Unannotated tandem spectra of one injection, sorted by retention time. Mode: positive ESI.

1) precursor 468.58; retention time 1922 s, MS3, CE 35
+ (up to 10%) at m/z 147.731.
++ (10 to 50%) at m/z 419.957.
+++ (over 50%) at m/z 395.905	444.426.

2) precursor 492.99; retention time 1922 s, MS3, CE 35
+ (up to 10%) at m/z 419.991.
+++ (over 50%) at m/z 444.281	468.785.

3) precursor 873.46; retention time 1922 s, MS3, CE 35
+ (up to 10%) at m/z 566.478	731.558.
++ (10 to 50%) at m/z 692.724	707.979	711.637	723.880	725.335	743.927	757.492	770.721	776.396	803.033	808.703	821.928	841.850	844.044.
+++ (over 50%) at m/z 835.225	840.984.

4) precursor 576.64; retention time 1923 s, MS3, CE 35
+ (up to 10%) at m/z 439.315	493.419	499.945	502.729	517.515.
++ (10 to 50%) at m/z 387.365	420.272	473.434	544.137	549.026	564.733.
+++ (over 50%) at m/z 538.274.

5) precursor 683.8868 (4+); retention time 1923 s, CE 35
++ (10 to 50%) at m/z 544.228	576.605	592.777	609.052	616.774	641.029	641.744	655.341	725.086	757.458	789.705	815.769	822.286	864.386	1969.471	1983.564	1987.245.
+++ (over 50%) at m/z 873.562.

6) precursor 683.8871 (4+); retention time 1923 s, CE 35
+ (up to 10%) at m/z 511.834	616.593.
++ (10 to 50%) at m/z 543.865	544.634	576.732	592.644	608.995	641.364	655.361	673.647	725.162	757.503	789.837	822.188	864.274	1976.796	1986.583.
+++ (over 50%) at m/z 873.601.

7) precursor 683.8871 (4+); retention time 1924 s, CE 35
++ (10 to 50%) at m/z 511.809	544.133	568.246	576.631	592.385	608.996	641.329	655.295	673.661	724.991	757.465	789.710	815.500	821.977	864.201	912.848	1990.893.
+++ (over 50%) at m/z 873.376.

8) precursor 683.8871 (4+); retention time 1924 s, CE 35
+ (up to 10%) at m/z 609.588	641.023	673.856	725.727	1994.930.
++ (10 to 50%) at m/z 512.012	544.219	576.559	592.641	608.985	641.698	655.467	724.995	757.586	789.829	822.264	864.294.
+++ (over 50%) at m/z 873.672.

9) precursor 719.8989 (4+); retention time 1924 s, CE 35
+ (up to 10%) at m/z 652.741	984.819	1926.386.
++ (10 to 50%) at m/z 559.976	592.290	624.783	628.473	657.092	689.361	691.573	773.110	805.589	837.912	870.268	887.685	936.482	1980.496.
+++ (over 50%) at m/z 921.539.

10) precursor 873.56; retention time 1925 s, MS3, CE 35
++ (10 to 50%) at m/z 674.073	692.692	711.571	720.267	743.143	744.030	751.533	757.650	759.953	770.098	792.535	816.081	819.672	835.777.
+++ (over 50%) at m/z 776.513	808.668	835.107	841.219.

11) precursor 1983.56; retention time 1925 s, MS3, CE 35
+ (up to 10%) at m/z 1886.391	1928.646	1929.878	1963.486	1974.259	1977.472.
++ (10 to 50%) at m/z 1822.835	1867.357	1874.480	1904.641	1928.020	1938.232	1950.150	1969.274	1970.181	1972.104.
+++ (over 50%) at m/z 1955.493	1971.077.

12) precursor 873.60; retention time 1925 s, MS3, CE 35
+ (up to 10%) at m/z 751.721	760.584.
++ (10 to 50%) at m/z 501.789	705.625	711.670	744.389	764.314	776.466	790.187	802.961	803.582	822.237	835.955	854.689	861.742.
+++ (over 50%) at m/z 808.801	835.263	841.400.

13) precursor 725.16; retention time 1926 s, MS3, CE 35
++ (10 to 50%) at m/z 464.766	501.808	544.451	576.394	608.989	619.179	628.000	628.696	629.347	641.848	643.529	654.260	654.922	661.291	686.704	692.974	715.408.
+++ (over 50%) at m/z 660.324.

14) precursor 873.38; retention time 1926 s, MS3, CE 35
+ (up to 10%) at m/z 491.137	623.115	660.248	693.716	747.448	757.603	770.664	797.228	835.897	845.139.
++ (10 to 50%) at m/z 744.012	776.352	792.027	792.902	802.890	808.698	841.198.
+++ (over 50%) at m/z 835.135.

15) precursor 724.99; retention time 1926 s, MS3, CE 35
+ (up to 10%) at m/z 349.227	509.037	643.156	662.375	712.687.
++ (10 to 50%) at m/z 570.495	577.516	595.821	609.227	643.930	660.202	686.958	692.934	694.047.
+++ (over 50%) at m/z 563.193	576.792	628.023.

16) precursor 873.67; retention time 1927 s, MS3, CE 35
+ (up to 10%) at m/z 550.366	679.503	739.256	844.495.
++ (10 to 50%) at m/z 453.179	725.033	743.840	744.475	758.509	789.833	792.987	802.882	822.075	845.420.
+++ (over 50%) at m/z 776.784	809.240	835.246	841.305.

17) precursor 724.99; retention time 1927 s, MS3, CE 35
+ (up to 10%) at m/z 543.272.
++ (10 to 50%) at m/z 446.348	488.397	517.488	518.965	579.044	628.540	641.969	654.313	666.027	673.713	686.541	687.245	693.679.
+++ (over 50%) at m/z 641.313	660.723	692.971.

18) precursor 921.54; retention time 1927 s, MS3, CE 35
++ (10 to 50%) at m/z 705.602	714.732	727.530	759.819	792.062	805.422	806.035	809.692	816.622	824.419	829.109	851.385	856.522	857.158	873.546	906.281.
+++ (over 50%) at m/z 835.311	889.377.

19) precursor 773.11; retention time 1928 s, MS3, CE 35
+ (up to 10%) at m/z 420.451	640.327	758.258.
++ (10 to 50%) at m/z 446.089	453.337	624.412	643.544	654.489	657.131	686.632	706.785	708.392	721.758	734.893	754.527.
+++ (over 50%) at m/z 676.428	689.267	740.790.

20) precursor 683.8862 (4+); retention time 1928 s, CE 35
++ (10 to 50%) at m/z 511.938	544.230	568.353	576.629	609.064	641.241	655.430	724.960	725.627	757.422	789.931	815.761	822.192	864.355	912.885	1900.057	1990.540.
+++ (over 50%) at m/z 873.584.

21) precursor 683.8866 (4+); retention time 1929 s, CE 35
+ (up to 10%) at m/z 511.868	576.423	577.083	592.484	641.234	757.475	789.694	815.804	822.366	864.343	1968.569	1993.936.
++ (10 to 50%) at m/z 544.110	609.115	655.674	725.087	873.565.
+++ (over 50%) at m/z 1990.701.

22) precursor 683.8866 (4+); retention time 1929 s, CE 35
++ (10 to 50%) at m/z 511.724	544.300	576.535	592.375	609.048	641.279	655.323	673.618	724.966	757.310	789.708	815.863	822.074	864.249	912.898	1962.752	1973.025.
+++ (over 50%) at m/z 873.413.

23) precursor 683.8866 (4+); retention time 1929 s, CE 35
++ (10 to 50%) at m/z 511.994	544.158	576.733	592.622	609.004	616.800	641.300	655.350	757.509	789.739	790.390	822.072	822.720	864.307	873.264.
+++ (over 50%) at m/z 725.153	873.914	1918.202.

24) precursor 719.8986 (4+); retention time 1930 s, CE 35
+ (up to 10%) at m/z 559.933	936.072	936.806	984.806	1863.250.
++ (10 to 50%) at m/z 592.263	624.735	628.557	657.126	689.444	691.468	773.143	805.424	837.532	838.145	870.303	887.862.
+++ (over 50%) at m/z 921.544.

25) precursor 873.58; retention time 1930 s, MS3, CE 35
+ (up to 10%) at m/z 660.223	728.013	776.163	816.608	858.276.
++ (10 to 50%) at m/z 692.927	725.264	743.907	744.591	757.290	760.651	783.490	789.974	835.068	835.705	841.089	841.690.
+++ (over 50%) at m/z 808.840.

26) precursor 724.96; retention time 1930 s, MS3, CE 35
+ (up to 10%) at m/z 323.359	349.056	641.322.
++ (10 to 50%) at m/z 446.428	512.292	532.651	557.534	576.493	590.102	628.139	635.894	644.027	645.506	660.885	686.777	694.164.
+++ (over 50%) at m/z 608.943	692.688.

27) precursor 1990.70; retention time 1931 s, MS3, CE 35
+ (up to 10%) at m/z 1885.976	1909.400	1960.941	1987.135	1988.835	1990.674.
++ (10 to 50%) at m/z 1952.571	1975.178	1980.280	1983.101.
+++ (over 50%) at m/z 1955.828.

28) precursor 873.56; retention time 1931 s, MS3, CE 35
+ (up to 10%) at m/z 417.748	501.615	677.217	693.591	781.299	806.541.
++ (10 to 50%) at m/z 682.087	727.640	744.707	757.395	776.533	790.109	792.710	816.301	838.587.
+++ (over 50%) at m/z 808.854	835.195	841.298.

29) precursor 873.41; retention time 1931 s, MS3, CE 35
+ (up to 10%) at m/z 515.515	827.237.
++ (10 to 50%) at m/z 453.350	518.408	643.942	660.030	663.289	737.981	742.855	757.276	760.271	770.477	776.163	789.900	825.466	835.225	854.494.
+++ (over 50%) at m/z 808.808.

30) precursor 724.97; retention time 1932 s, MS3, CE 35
+ (up to 10%) at m/z 517.029	595.541	622.924.
++ (10 to 50%) at m/z 310.923	349.320	350.455	544.241	608.797	615.282	645.139	670.249	706.228.
+++ (over 50%) at m/z 511.680	641.226	660.302	673.539	692.615	715.611.

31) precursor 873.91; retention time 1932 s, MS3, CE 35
+ (up to 10%) at m/z 679.808	793.314	864.148.
++ (10 to 50%) at m/z 405.229	712.232	725.346	776.388	789.729	790.743	809.616	822.284	835.194	836.156	842.059	855.044.
+++ (over 50%) at m/z 744.414	808.726	841.187.

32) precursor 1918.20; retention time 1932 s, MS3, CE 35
+ (up to 10%) at m/z 1714.546	1747.658	1767.104	1823.263	1824.464	1830.717.
++ (10 to 50%) at m/z 1829.771	1853.252	1855.699	1904.230.
+++ (over 50%) at m/z 1869.569.

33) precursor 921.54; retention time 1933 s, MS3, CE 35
+ (up to 10%) at m/z 349.520	658.946	767.568	838.041	900.002	909.263.
++ (10 to 50%) at m/z 760.290	783.331	791.873	805.686	824.342	825.003	834.845	850.794	857.386	870.037	893.044.
+++ (over 50%) at m/z 889.240.

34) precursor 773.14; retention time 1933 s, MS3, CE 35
+ (up to 10%) at m/z 333.164	640.221.
++ (10 to 50%) at m/z 349.361	594.103	640.873	657.057	707.994	721.591	740.842	761.956	763.719.
+++ (over 50%) at m/z 643.667	687.270	689.535	702.501	709.564.

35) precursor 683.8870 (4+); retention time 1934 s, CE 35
++ (10 to 50%) at m/z 511.888	544.132	576.702	592.668	609.122	616.869	641.220	655.407	725.110	757.289	757.981	789.955	815.817	822.180	864.224	873.178	1987.599.
+++ (over 50%) at m/z 873.808.

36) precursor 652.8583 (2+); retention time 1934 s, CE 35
+ (up to 10%) at m/z 310.291	498.529	618.042	899.691	995.454.
++ (10 to 50%) at m/z 407.310	547.026	551.467	569.115	595.519	617.404	756.441	898.505	996.598	1136.673	1137.771.
+++ (over 50%) at m/z 550.384	755.461.

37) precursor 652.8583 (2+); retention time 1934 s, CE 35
+ (up to 10%) at m/z 310.195	644.044	757.506	899.599	996.689.
++ (10 to 50%) at m/z 407.331	547.054	551.414	569.043	595.644	617.699	756.500	898.593	995.652	1136.723	1137.743.
+++ (over 50%) at m/z 550.384	755.452.

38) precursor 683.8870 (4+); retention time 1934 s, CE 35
+ (up to 10%) at m/z 616.935	642.163	864.061.
++ (10 to 50%) at m/z 512.061	544.238	576.383	577.008	592.517	609.151	641.381	655.470	673.813	725.246	757.491	789.988	815.948	822.298.
+++ (over 50%) at m/z 873.721.

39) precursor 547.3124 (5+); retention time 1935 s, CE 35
++ (10 to 50%) at m/z 432.566	447.280	456.925	481.197	505.683	576.708	592.332	601.077	609.007	641.301	1794.081	1953.749	1985.024	1990.366.
+++ (over 50%) at m/z 479.591	512.013	655.465	725.208.

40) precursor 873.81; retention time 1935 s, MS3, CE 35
++ (10 to 50%) at m/z 563.393	647.726	711.671	719.359	744.821	751.850	757.445	770.737	776.550	792.871	803.135	809.370	811.500	822.228.
+++ (over 50%) at m/z 744.176	808.711	835.313	841.240.

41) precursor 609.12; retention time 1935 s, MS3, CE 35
+ (up to 10%) at m/z 477.268	482.625	493.366	534.222	538.063	583.359.
++ (10 to 50%) at m/z 398.338	474.198	505.909	517.235	518.372	564.710	567.187	570.544	571.217	577.040.
+++ (over 50%) at m/z 544.263	576.417.

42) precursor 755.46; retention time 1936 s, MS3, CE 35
+ (up to 10%) at m/z 213.305	349.554	418.447	446.350	464.459	574.299	640.422	659.578.
++ (10 to 50%) at m/z 310.280	561.446	737.578.
+++ (over 50%) at m/z 407.405	658.625.

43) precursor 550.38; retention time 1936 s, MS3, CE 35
+ (up to 10%) at m/z 340.218	506.476.
++ (10 to 50%) at m/z 323.267	378.384	394.306	436.495	462.377	463.426	479.440	488.612	504.486	505.274.
+++ (over 50%) at m/z 382.352	437.422	508.313	522.297	532.453	533.343.

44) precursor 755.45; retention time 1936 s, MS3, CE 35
+ (up to 10%) at m/z 321.232	331.209	349.467	543.572	612.460	737.523.
++ (10 to 50%) at m/z 310.298	446.375	561.418.
+++ (over 50%) at m/z 407.291	658.395.

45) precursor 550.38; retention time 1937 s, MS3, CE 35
+ (up to 10%) at m/z 411.169	436.192	489.666	534.388.
++ (10 to 50%) at m/z 382.345	463.564	479.392	490.547	504.358	505.448	506.586	523.373.
+++ (over 50%) at m/z 394.351	437.448	508.298	522.414	532.300	533.440.

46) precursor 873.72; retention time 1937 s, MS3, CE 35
++ (10 to 50%) at m/z 679.081	681.563	712.264	724.971	744.227	757.679	770.688	776.745	789.818	792.695	797.248	802.900	822.157	823.215	841.782.
+++ (over 50%) at m/z 809.031	835.427	841.029.

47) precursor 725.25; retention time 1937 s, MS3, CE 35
++ (10 to 50%) at m/z 502.977	562.233	586.056	589.521	667.624	716.113.
+++ (over 50%) at m/z 405.061	512.541	514.713	627.900	628.551	641.380	660.194	673.828	686.659	687.339	693.202	710.825.

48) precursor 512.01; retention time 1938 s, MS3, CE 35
+ (up to 10%) at m/z 244.299	439.412	505.718.
++ (10 to 50%) at m/z 226.181	441.035	441.868	447.140	469.206	480.044	480.660	500.089.
+++ (over 50%) at m/z 473.727	479.346.

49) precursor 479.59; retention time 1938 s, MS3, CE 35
+ (up to 10%) at m/z 209.298	227.934	441.791	460.456	467.571.
++ (10 to 50%) at m/z 408.924	430.708	435.435	470.331.
+++ (over 50%) at m/z 441.038.

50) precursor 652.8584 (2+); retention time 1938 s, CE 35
+ (up to 10%) at m/z 310.232	899.560	996.783.
++ (10 to 50%) at m/z 407.349	547.159	551.443	568.997	595.422	596.027	617.340	618.011	756.475	898.536	995.708	1136.636	1137.705.
+++ (over 50%) at m/z 550.367	755.497.

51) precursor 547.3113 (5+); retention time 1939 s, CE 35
++ (10 to 50%) at m/z 447.250	456.883	479.453	481.059	511.868	592.731	652.464	655.427	656.152	724.935	725.643	1946.279	1966.087	1984.592	1987.200	1998.951.
+++ (over 50%) at m/z 1971.807	1973.209.

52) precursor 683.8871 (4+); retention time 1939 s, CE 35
++ (10 to 50%) at m/z 512.089	544.501	576.848	592.712	609.104	641.526	655.451	725.211	725.837	757.386	758.025	789.993	822.177	913.128	1901.281	1927.382	1994.064.
+++ (over 50%) at m/z 873.740.

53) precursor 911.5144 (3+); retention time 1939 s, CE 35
++ (10 to 50%) at m/z 757.679	822.395	854.695	874.126	1087.403	1933.932	1954.302	1985.314	1988.520	1992.415.
+++ (over 50%) at m/z 789.965	873.359	1086.644	1135.412	1184.302	1982.701	1993.694	1994.692.

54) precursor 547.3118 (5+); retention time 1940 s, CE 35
++ (10 to 50%) at m/z 432.635	456.964	481.320	576.766	592.661	621.649	715.418	725.176	1923.916.
+++ (over 50%) at m/z 479.496	511.867	655.536	1789.146	1908.573	1953.221	1957.614	1979.940	1992.393.

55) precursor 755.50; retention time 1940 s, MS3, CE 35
+ (up to 10%) at m/z 377.417	464.344	543.543	640.367	659.368.
++ (10 to 50%) at m/z 310.128	349.308	446.423	737.571.
+++ (over 50%) at m/z 407.314	561.376	658.399.

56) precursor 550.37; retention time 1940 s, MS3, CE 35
+ (up to 10%) at m/z 322.607	351.409	383.532	411.137.
++ (10 to 50%) at m/z 340.254	382.454	462.314	479.492	490.284	491.479	505.474	508.299	523.667	532.515	534.465.
+++ (over 50%) at m/z 437.273	522.381	533.423.

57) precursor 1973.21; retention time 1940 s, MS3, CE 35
+ (up to 10%) at m/z 1787.037	1805.514	1841.850	1847.344	1872.156	1893.778	1912.601	1917.449	1934.957.
++ (10 to 50%) at m/z 1780.297	1898.399	1915.989	1944.730	1951.042	1956.420	1962.339.
+++ (over 50%) at m/z 1927.611.

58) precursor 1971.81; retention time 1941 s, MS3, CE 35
+ (up to 10%) at m/z 1706.139	1724.333	1796.656	1810.868	1829.456	1864.643	1870.270	1905.392	1908.392	1944.382	1957.543.
++ (10 to 50%) at m/z 1897.689	1907.557	1916.851	1917.506	1967.668.
+++ (over 50%) at m/z 1900.585	1961.495.

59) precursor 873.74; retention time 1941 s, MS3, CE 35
++ (10 to 50%) at m/z 356.570	646.574	679.072	705.992	722.103	757.867	770.709	771.417	776.786	789.697	794.072	822.235	834.864	854.782.
+++ (over 50%) at m/z 744.300	808.996	835.790	841.308.

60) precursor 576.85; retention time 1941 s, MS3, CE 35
+ (up to 10%) at m/z 208.984	226.333	495.479	500.502	502.314	506.139	512.552	517.402	532.429	533.057	533.715	550.579.
++ (10 to 50%) at m/z 483.099	511.682	545.219.
+++ (over 50%) at m/z 538.357	544.261.

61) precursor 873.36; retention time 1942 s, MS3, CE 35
+ (up to 10%) at m/z 825.684.
++ (10 to 50%) at m/z 640.615	660.619	673.253	711.972	725.545	743.942	765.944	776.346	790.205	792.946	802.954	809.271	841.340	844.246.
+++ (over 50%) at m/z 679.244	808.620	835.294.

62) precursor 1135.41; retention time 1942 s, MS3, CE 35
+ (up to 10%) at m/z 306.602	683.121	755.756	848.715.
++ (10 to 50%) at m/z 446.408	658.518	844.673	883.657	1020.965	1038.192	1068.809	1072.381	1078.679	1113.799	1118.246.
+++ (over 50%) at m/z 892.637	1014.155	1078.000.

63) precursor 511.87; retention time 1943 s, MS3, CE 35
+ (up to 10%) at m/z 169.118	356.021	469.191.
++ (10 to 50%) at m/z 226.277	227.432	307.600	308.237	331.296	349.445	378.418	451.558	454.590	467.855	480.256	494.231.
+++ (over 50%) at m/z 430.786	473.598	479.548.

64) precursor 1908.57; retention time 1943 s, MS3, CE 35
+ (up to 10%) at m/z 1814.911	1902.455.
+++ (over 50%) at m/z 1900.114.

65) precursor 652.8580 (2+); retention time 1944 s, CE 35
+ (up to 10%) at m/z 310.196	569.922	618.594	757.576	899.781.
++ (10 to 50%) at m/z 407.379	547.067	551.355	569.094	595.550	617.714	756.596	898.639	995.593	1136.725	1137.757.
+++ (over 50%) at m/z 550.427	755.473.

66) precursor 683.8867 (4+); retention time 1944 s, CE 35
++ (10 to 50%) at m/z 543.827	544.584	576.758	592.394	609.042	641.553	655.597	673.882	725.029	725.770	757.696	789.999	822.454	1890.923	1938.399.
+++ (over 50%) at m/z 873.614	874.331	1969.012.

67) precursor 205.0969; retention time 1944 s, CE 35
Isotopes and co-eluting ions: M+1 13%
+++ (over 50%) at m/z 188.031.

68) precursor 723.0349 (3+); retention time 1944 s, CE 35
+ (up to 10%) at m/z 679.036	999.182	1865.283	1927.124	1992.422.
++ (10 to 50%) at m/z 666.008	821.459	822.063	1808.436	1863.572	1922.000	1958.715	1970.407	1984.677.
+++ (over 50%) at m/z 684.903	934.403	998.228	1026.756.

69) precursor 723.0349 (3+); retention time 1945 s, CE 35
+ (up to 10%) at m/z 623.273	659.773	776.927	989.689	1018.042	1906.318	1964.759.
++ (10 to 50%) at m/z 665.798	821.572	934.184	1026.681	1801.601	1884.003	1893.178	1983.933.
+++ (over 50%) at m/z 684.806	998.222	1971.158.

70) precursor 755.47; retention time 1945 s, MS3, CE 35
+ (up to 10%) at m/z 213.155	324.881	331.176	464.393.
++ (10 to 50%) at m/z 310.306	349.186	446.278	737.486.
+++ (over 50%) at m/z 407.396	561.339	658.421.

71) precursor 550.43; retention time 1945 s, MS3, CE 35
+ (up to 10%) at m/z 506.353	523.403.
++ (10 to 50%) at m/z 248.067	340.269	382.354	421.773	436.710	463.375	479.443	489.516	505.352	508.365	534.412.
+++ (over 50%) at m/z 394.258	437.390	522.418	532.407	533.374.

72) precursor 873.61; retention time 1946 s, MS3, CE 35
++ (10 to 50%) at m/z 548.636	679.600	725.513	743.745	744.356	748.247	751.320	770.625	790.461	802.947	808.699	822.714	845.345	854.841.
+++ (over 50%) at m/z 776.623	835.119	835.739	841.304.

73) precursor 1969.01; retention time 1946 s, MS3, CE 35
+ (up to 10%) at m/z 1848.800	1857.323	1860.100	1862.776	1906.471	1922.137	1927.820	1930.396	1934.826	1940.336	1941.584	1944.445.
++ (10 to 50%) at m/z 1852.429	1938.013	1956.226.
+++ (over 50%) at m/z 1876.502	1945.597	1957.350.

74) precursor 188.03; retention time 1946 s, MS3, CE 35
+ (up to 10%) at m/z 144.061	169.998.
+++ (over 50%) at m/z 145.937.

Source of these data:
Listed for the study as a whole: food metagenome, blank sample
Mass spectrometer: LTQ-FT (Thermo Fisher Scientific)
This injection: organism: food metagenome; food: Pork sausage Vienna
Project: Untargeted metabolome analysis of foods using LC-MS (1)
